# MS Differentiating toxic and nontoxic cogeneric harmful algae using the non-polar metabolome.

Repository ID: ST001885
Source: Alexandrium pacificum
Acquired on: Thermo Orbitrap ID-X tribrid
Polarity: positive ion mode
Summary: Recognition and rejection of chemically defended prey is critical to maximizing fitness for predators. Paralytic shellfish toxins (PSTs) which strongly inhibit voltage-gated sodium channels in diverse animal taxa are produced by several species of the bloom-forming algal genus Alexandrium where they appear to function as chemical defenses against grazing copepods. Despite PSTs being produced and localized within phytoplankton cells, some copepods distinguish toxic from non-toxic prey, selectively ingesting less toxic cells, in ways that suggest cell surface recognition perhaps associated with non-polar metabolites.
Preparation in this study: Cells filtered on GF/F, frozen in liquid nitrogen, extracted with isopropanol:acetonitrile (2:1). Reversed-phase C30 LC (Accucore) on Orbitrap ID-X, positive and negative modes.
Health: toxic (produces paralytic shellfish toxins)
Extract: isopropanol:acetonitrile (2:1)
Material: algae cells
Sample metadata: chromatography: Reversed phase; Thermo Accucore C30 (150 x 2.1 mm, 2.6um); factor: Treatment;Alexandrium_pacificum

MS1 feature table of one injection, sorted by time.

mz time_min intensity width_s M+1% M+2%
401.269 1.42 6.2e5 12 - -
458.288 1.42 1.7e6 3 21 -
500.335 1.42 1.2e6 3 28 -
533.272 1.42 1.1e6 3 36 -
556.348 1.42 9.6e5 4 39 -
452.301 1.42 7.1e5 7 29 -
309.242 1.42 6.3e5 7 - -
372.311 1.43 3.1e6 6 28 -
358.295 1.43 2.8e6 7 27 -
414.358 1.43 1.4e6 7 26 -
349.237 1.43 1.1e6 3 24 -
556.384 1.43 8.6e5 34 33 -
327.253 1.43 7.7e5 7 20 -
514.350 1.43 6.8e5 4 - -
462.342 1.44 3.4e6 3 29 -
462.321 1.44 1.4e6 4 31 -
399.253 1.44 1.1e6 4 37 -
528.389 1.44 1.1e6 30 35 -
498.379 1.44 1.0e6 28 32 -
277.216 1.44 9.6e5 6 - -
317.324 1.44 7.3e5 3 - -
630.442 1.45 1.1e6 3 38 32
500.395 1.45 9.7e5 22 - -
674.468 1.45 7.1e5 3 39 -
584.416 1.45 7.1e5 28 - -
586.416 1.46 2.0e6 3 29 -
486.379 1.46 1.4e6 15 35 -
586.395 1.46 8.2e5 39 - -
542.390 1.47 2.2e6 4 29 -
586.431 1.47 6.5e5 23 - -
498.364 1.48 1.7e6 3 26 -
484.363 1.48 1.0e6 33 - -
472.363 1.49 1.9e6 18 31 -
454.337 1.49 1.1e6 3 27 -
458.384 1.49 9.2e5 14 33 -
410.311 1.49 8.8e5 4 - -
512.395 1.51 1.5e6 10 27 -
718.401 1.51 1.3e6 4 37 -
558.400 1.51 7.9e5 31 - -
536.358 1.52 2.4e6 4 31 -
335.258 1.52 1.9e6 3 24 -
332.331 1.52 1.6e6 3 - -
353.269 1.52 9.5e5 10 - -
342.300 1.53 3.8e6 4 21 -
297.242 1.53 2.4e6 4 - -
479.262 1.53 2.2e6 3 26 -
544.384 1.53 1.1e6 37 34 -
514.410 1.53 9.9e5 16 - -
542.405 1.53 9.0e5 22 - -
572.416 1.53 8.7e5 20 - -
355.284 1.54 3.4e6 2 18 -
388.212 1.54 8.8e5 3 38 -
442.389 1.54 1.4e6 6 33 -
351.253 1.54 1.3e6 3 24 -
512.358 1.54 1.1e6 5 35 -
535.288 1.54 7.9e5 3 36 -
377.266 1.54 7.3e5 5 - -
456.405 1.54 6.1e5 5 30 -
386.326 1.55 2.8e6 6 23 -
428.373 1.55 1.2e6 13 25 -
354.277 1.55 1.1e6 3 - -
368.292 1.55 8.3e5 3 - -
267.172 1.56 3.5e6 3 14 -
303.195 1.56 1.1e6 3 - -
348.253 1.56 7.1e5 4 - -
312.230 1.56 6.3e5 3 - -
400.306 1.57 1.6e6 4 20 -
367.284 1.57 1.1e6 6 21 -
484.400 1.57 1.0e6 20 - -
474.379 1.57 8.2e5 7 28 -
426.358 1.58 1.8e6 4 22 -
468.405 1.58 1.2e6 5 31 -
353.269 1.58 1.2e6 3 31 -
381.300 1.58 7.3e5 5 - -
307.190 1.58 6.2e5 3 - -
398.326 1.59 3.3e6 8 24 -
430.353 1.59 8.2e5 11 31 -
482.420 1.59 6.6e5 6 43 -
456.368 1.60 2.1e6 15 33 -
454.389 1.60 1.6e6 6 29 -
440.373 1.60 1.6e6 5 25 -
512.431 1.60 7.3e5 4 33 -
355.224 1.61 2.0e6 3 19 -
416.337 1.61 1.6e6 4 24 -
384.275 1.61 1.3e6 6 - -
468.368 1.61 1.1e6 4 35 -
442.329 1.61 9.4e5 3 - -
412.306 1.62 2.6e6 3 21 -
454.353 1.62 1.4e6 4 30 51
363.214 1.64 3.6e6 4 18 -
249.185 1.64 1.6e6 3 - -
295.190 1.64 1.5e6 3 23 -
385.270 1.64 1.1e6 3 - -
703.439 1.64 7.1e5 2 - -
356.316 1.65 1.4e6 4 22 -
761.458 1.65 1.0e6 3 50 -
819.476 1.65 2.3e6 3 39 -
814.521 1.65 1.8e6 3 36 -
472.340 1.65 1.4e6 3 26 -
443.288 1.65 9.5e5 4 - -
